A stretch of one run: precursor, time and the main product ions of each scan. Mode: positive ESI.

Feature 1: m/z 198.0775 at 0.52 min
<94.031, 4>
<106.066, 5>
<123.031, 8>
<150.055, 100>
<151.062, 63>
<152.064, 12>
<153.065, 4>
<155.023, 6>
<164.033, 7>
<168.065, 6>
<178.049, 4>
<181.040, 7>
<181.058, 5>
<196.062, 30>

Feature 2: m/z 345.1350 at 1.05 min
<132.046, 28>
<136.076, 19>
<194.070, 8>
<234.126, 8>
<242.092, 14>
<257.104, 11>
<258.126, 8>
<259.118, 35>
<284.115, 42>
<285.110, 11>
<302.126, 22>
<327.120, 100>
<328.123, 18>
<345.132, 56>

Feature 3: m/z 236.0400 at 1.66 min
<116.049, 9>
<134.062, 7>
<144.045, 18>
<162.056, 100>
<163.059, 7>
<174.022, 9>
<184.006, 7>
<192.035, 6>
<200.002, 9>
<202.018, 13>
<206.015, 7>
<210.043, 6>
<220.029, 7>
<224.024, 6>

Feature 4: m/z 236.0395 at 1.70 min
<116.049, 7>
<134.060, 11>
<144.044, 22>
<162.055, 100>
<163.060, 10>
<174.022, 7>
<184.008, 8>
<192.032, 6>
<200.003, 6>
<202.018, 20>
<206.013, 8>
<210.046, 6>
<218.013, 10>
<220.030, 11>

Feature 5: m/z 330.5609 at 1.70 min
<144.045, 9>
<162.055, 100>
<163.059, 11>
<190.050, 5>
<192.034, 5>
<200.003, 4>
<202.017, 16>
<220.028, 8>
<224.024, 4>
<236.028, 5>
<238.038, 8>
<246.008, 23>
<264.019, 20>
<282.029, 19>

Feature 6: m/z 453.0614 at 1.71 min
<162.056, 19>
<202.019, 21>
<220.030, 12>
<238.041, 12>
<246.008, 88>
<247.010, 13>
<254.036, 7>
<256.052, 15>
<264.018, 100>
<265.023, 15>
<282.029, 84>
<283.033, 13>
<300.040, 10>
<453.063, 19>

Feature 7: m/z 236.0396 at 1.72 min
<116.051, 18>
<134.060, 5>
<136.076, 8>
<144.045, 26>
<162.056, 100>
<163.058, 16>
<174.025, 9>
<192.033, 11>
<200.002, 10>
<202.018, 20>
<206.012, 7>
<210.045, 7>
<218.015, 8>
<220.026, 9>

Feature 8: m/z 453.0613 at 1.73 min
<162.057, 20>
<202.018, 27>
<220.028, 18>
<238.039, 14>
<246.008, 77>
<247.011, 10>
<248.054, 7>
<256.051, 10>
<264.019, 91>
<265.022, 11>
<282.030, 100>
<283.035, 13>
<300.040, 15>
<453.058, 21>

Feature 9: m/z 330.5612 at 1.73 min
<144.045, 7>
<152.070, 7>
<162.055, 100>
<163.058, 15>
<174.022, 6>
<202.017, 20>
<210.047, 6>
<218.014, 6>
<220.028, 6>
<238.038, 7>
<246.008, 24>
<256.049, 8>
<264.018, 30>
<282.028, 25>

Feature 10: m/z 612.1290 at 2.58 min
<146.061, 6>
<182.129, 5>
<183.114, 6>
<200.138, 5>
<230.013, 37>
<248.024, 42>
<266.034, 42>
<284.046, 6>
<339.170, 8>
<371.195, 10>
<421.072, 100>
<422.075, 23>
<439.082, 24>
<440.085, 5>

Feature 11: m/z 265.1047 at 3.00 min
<110.070, 14>
<120.048, 9>
<120.086, 9>
<136.063, 8>
<195.094, 8>
<205.082, 14>
<206.087, 27>
<207.086, 17>
<218.083, 24>
<219.091, 100>
<220.096, 20>
<221.109, 53>
<237.102, 16>
<247.084, 13>

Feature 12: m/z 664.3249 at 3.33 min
<128.107, 8>
<129.102, 22>
<136.078, 9>
<173.129, 100>
<174.131, 7>
<201.123, 16>
<217.082, 8>
<226.156, 36>
<316.152, 13>
<328.118, 15>
<346.125, 11>
<355.201, 12>
<520.277, 33>
<521.276, 9>

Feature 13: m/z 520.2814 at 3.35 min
<107.049, 7>
<112.113, 5>
<149.061, 5>
<206.118, 100>
<207.121, 16>
<211.145, 5>
<220.135, 15>
<221.138, 4>
<260.165, 3>
<277.191, 11>
<278.195, 3>
<425.244, 38>
<426.247, 10>
<520.281, 45>

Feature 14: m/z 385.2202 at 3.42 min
<93.072, 6>
<110.072, 10>
<116.072, 6>
<120.081, 7>
<124.038, 5>
<141.056, 6>
<181.049, 6>
<195.102, 5>
<257.047, 5>
<257.093, 6>
<261.133, 5>
<302.191, 8>
<383.202, 13>
<385.219, 100>

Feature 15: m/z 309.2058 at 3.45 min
<107.050, 12>
<145.066, 6>
<147.045, 3>
<191.087, 6>
<219.081, 15>
<221.098, 5>
<231.083, 5>
<237.092, 15>
<247.076, 100>
<248.079, 13>
<249.090, 4>
<265.086, 11>
<275.070, 4>
<293.080, 6>

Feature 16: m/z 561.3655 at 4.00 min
<86.097, 3>
<116.071, 4>
<120.081, 3>
<174.128, 7>
<180.101, 3>
<192.104, 6>
<192.139, 100>
<193.142, 12>
<305.223, 31>
<306.227, 5>
<333.217, 14>
<334.220, 5>
<446.302, 13>
<447.308, 4>

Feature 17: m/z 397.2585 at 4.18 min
<120.079, 7>
<123.118, 6>
<131.088, 6>
<145.106, 7>
<161.132, 7>
<177.058, 11>
<311.022, 30>
<329.035, 24>
<347.044, 43>
<361.280, 6>
<365.056, 37>
<366.063, 7>
<395.240, 38>
<397.257, 100>

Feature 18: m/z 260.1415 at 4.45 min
<119.086, 8>
<161.058, 12>
<177.054, 9>
<189.056, 33>
<200.204, 10>
<201.054, 8>
<203.070, 9>
<205.049, 25>
<213.057, 18>
<217.051, 11>
<227.070, 27>
<229.049, 100>
<230.053, 18>
<244.072, 13>

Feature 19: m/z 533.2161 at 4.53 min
<110.060, 3>
<116.068, 4>
<121.101, 3>
<131.086, 3>
<142.939, 100>
<156.075, 5>
<159.117, 6>
<162.055, 5>
<162.093, 6>
<184.077, 4>
<275.178, 12>
<294.214, 3>
<413.265, 7>
<533.216, 15>

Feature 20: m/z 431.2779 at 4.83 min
<105.071, 12>
<143.087, 10>
<145.103, 9>
<157.099, 8>
<159.118, 10>
<173.131, 7>
<203.143, 7>
<241.198, 7>
<253.196, 7>
<337.253, 7>
<355.265, 9>
<413.174, 7>
<429.308, 8>
<431.276, 100>

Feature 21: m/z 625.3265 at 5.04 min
<393.972, 2>
<455.987, 3>
<475.995, 3>
<477.989, 5>
<540.006, 13>
<541.008, 3>
<558.017, 4>
<622.029, 100>
<623.032, 26>

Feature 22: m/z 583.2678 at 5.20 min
<107.086, 3>
<133.105, 2>
<142.939, 100>
<144.938, 6>
<160.950, 4>
<327.162, 3>
<497.321, 3>
<499.278, 3>
<503.316, 5>
<541.313, 10>
<542.322, 4>
<551.332, 3>
<558.021, 3>
<583.265, 12>

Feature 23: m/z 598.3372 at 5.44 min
<146.061, 16>
<162.055, 100>
<163.059, 12>
<174.056, 2>
<190.051, 45>
<191.054, 6>
<192.065, 4>
<208.061, 52>
<209.065, 7>
<337.254, 2>
<355.265, 5>
<371.257, 2>

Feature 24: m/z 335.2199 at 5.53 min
<295.195, 9>
<335.218, 100>

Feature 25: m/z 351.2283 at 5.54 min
<109.102, 20>
<181.087, 17>
<195.069, 43>
<213.080, 47>
<217.074, 21>
<231.093, 42>
<294.241, 17>
<305.181, 26>
<317.176, 17>
<323.186, 17>
<333.171, 20>
<335.187, 100>
<349.144, 21>
<349.195, 19>

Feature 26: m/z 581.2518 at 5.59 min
<142.939, 100>
<144.938, 6>
<145.101, 5>
<185.132, 3>
<201.169, 3>
<421.312, 10>
<422.317, 3>
<443.294, 7>
<444.295, 3>
<461.303, 21>
<462.306, 10>
<520.277, 3>
<541.262, 3>
<581.251, 92>

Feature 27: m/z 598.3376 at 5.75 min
<140.069, 9>
<142.938, 12>
<147.118, 8>
<162.056, 100>
<190.051, 51>
<208.061, 89>
<209.063, 11>
<215.178, 8>
<229.201, 7>
<245.156, 7>
<247.175, 7>
<355.266, 61>
<356.269, 19>
<423.363, 7>

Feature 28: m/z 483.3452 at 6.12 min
<123.044, 1>
<133.103, 1>
<149.096, 2>
<184.072, 5>
<216.981, 1>
<234.995, 1>
<423.188, 11>
<424.193, 2>
<441.202, 2>
<465.279, 1>
<481.324, 3>
<483.345, 100>

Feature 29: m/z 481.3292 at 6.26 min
<104.106, 15>
<184.077, 18>
<479.244, 5>
<479.284, 4>
<481.329, 100>

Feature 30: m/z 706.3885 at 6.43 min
<229.156, 2>
<235.094, 3>
<593.299, 5>
<644.006, 3>
<706.389, 100>

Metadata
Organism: Mus musculus
Acquired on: maXis
Method: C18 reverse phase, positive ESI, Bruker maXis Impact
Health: healthy
Sex: female
Time: day 10
Material: feces
Treatment: Salmonella infection
Extract: 50% methanol
Title: SEED - Mouse Fecal Samples
